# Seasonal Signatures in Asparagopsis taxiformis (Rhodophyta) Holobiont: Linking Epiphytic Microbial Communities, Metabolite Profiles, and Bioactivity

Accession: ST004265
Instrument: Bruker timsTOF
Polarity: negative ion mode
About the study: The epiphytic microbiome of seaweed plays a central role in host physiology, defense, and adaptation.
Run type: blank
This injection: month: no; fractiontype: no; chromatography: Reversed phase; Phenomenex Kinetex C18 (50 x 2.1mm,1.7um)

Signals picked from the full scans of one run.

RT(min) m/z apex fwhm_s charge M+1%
4.44 389.0062 2.2e3 14 - -
4.44 403.9418 1.9e3 9 - -
4.44 594.9238 1.6e3 8 - -
4.44 367.0237 1.6e3 9 - -
4.44 506.9643 1.5e3 8 - -
4.50 293.1762 3.0e5 7 1 19
4.50 236.1056 9.5e4 7 1 15
4.50 221.1547 5.8e4 7 1 14
4.50 315.1582 2.3e4 7 - -
4.50 355.1510 1.1e4 7 - -
4.50 461.1151 7.7e3 7 - -
4.50 527.0869 6.6e3 7 - -
4.50 377.1582 5.6e3 7 - -
4.50 421.1225 5.6e3 7 - -
4.50 375.1790 4.4e3 5 - -
4.50 567.0795 4.4e3 8 - -
4.50 364.0515 3.3e3 5 - -
4.53 220.1470 2.2e4 8 - -
4.53 309.1711 8.4e3 10 1 19
4.53 633.0513 3.8e3 7 - -
4.60 157.1236 2.2e4 5 - -
4.62 465.1744 3.1e3 5 - -
4.62 206.1553 1.9e3 5 - -
4.66 161.1005 2.4e3 29 - -
4.66 500.8163 2.0e3 27 - -
4.66 397.8609 2.0e3 18 - -
4.67 144.9755 8.4e3 22 - -
4.67 311.8931 1.6e3 20 - -
4.69 204.9135 4.8e3 97 - -
4.71 447.1346 4.0e3 5 - -
4.72 245.1551 4.3e3 10 - -
4.72 376.9072 2.6e3 75 - -
4.72 522.8066 2.1e3 40 - -
4.72 246.9428 2.1e3 47 - -
4.74 291.8965 2.1e3 19 - -
4.76 310.8780 5.0e3 54 - -
4.76 456.8350 3.2e3 42 - -
4.76 237.0991 2.3e3 13 - -
4.76 408.8558 1.9e3 17 - -
4.78 400.8685 1.9e4 41 1 8
4.78 122.9677 1.1e4 98 - -
4.78 244.9061 4.2e3 50 - -
4.78 367.8833 3.3e3 19 - -
4.78 184.9681 1.9e3 55 - -
4.79 206.9502 1.3e4 90 - -
4.79 440.8609 7.9e3 41 - -
4.79 416.8424 4.9e3 42 - -
4.79 347.8872 3.6e3 22 - -
4.79 612.7974 3.1e3 41 - -
4.79 344.8784 1.9e3 18 - -
4.79 416.8996 1.7e3 42 - -
4.79 562.8002 1.6e3 31 - -
4.81 228.9321 2.2e4 87 - -
4.81 294.9043 1.7e4 48 - -
4.81 312.9146 9.1e3 48 - -
4.81 350.8708 4.9e3 49 - -
4.81 506.8329 4.9e3 42 - -
4.81 546.8254 2.6e3 39 - -
4.81 364.8758 2.4e3 20 - -
4.81 417.8578 2.3e3 26 - -
4.81 118.9518 2.0e3 71 - -
4.83 334.8967 2.1e4 46 - -
4.83 209.1549 1.7e4 5 1 12
4.83 308.1870 5.4e3 7 - -
4.83 162.9603 4.3e3 96 - -
4.83 277.1448 2.1e3 6 - -
4.83 375.8705 1.9e3 23 - -
4.85 188.9395 3.2e4 98 - -
4.85 270.9428 2.3e3 110 - -
4.85 434.8491 2.1e3 24 - -
4.87 166.9576 2.3e3 101 - -
4.87 310.9354 1.9e3 116 - -
4.89 171.1393 9.8e3 7 - -
4.89 269.2130 5.3e3 5 - -
4.89 140.9782 4.9e3 70 - -
4.89 204.9710 2.2e3 111 - -
4.91 235.1218 7.7e4 6 1 17
4.91 221.1549 4.7e4 6 1 14
4.91 292.1924 3.5e4 6 1 21
4.91 352.2137 6.6e3 6 - -
4.91 328.1688 5.4e3 6 - -
4.91 207.1393 5.3e3 6 - -
4.91 314.1738 3.4e3 6 - -
4.94 277.1844 4.0e4 8 1 15
4.94 206.1554 1.3e4 7 - -
4.94 241.2174 4.4e3 17 - -
4.94 290.1767 3.2e3 8 - -
4.94 317.1775 2.3e3 7 - -
4.94 423.1411 2.2e3 5 - -
4.98 223.0286 5.1e3 5 - -
4.98 392.8561 1.6e3 55 - -
5.00 297.1536 1.0e4 7 1 19
5.02 265.1483 1.8e4 6 - -
5.04 437.1568 2.7e3 6 - -
5.04 331.1928 2.1e3 7 - -
5.06 291.2003 3.5e4 7 1 18
5.06 458.8287 1.6e3 33 - -
5.08 594.9643 7.3e3 6 - -
5.08 271.2286 6.5e3 7 - -
5.12 311.1690 2.9e4 7 1 19
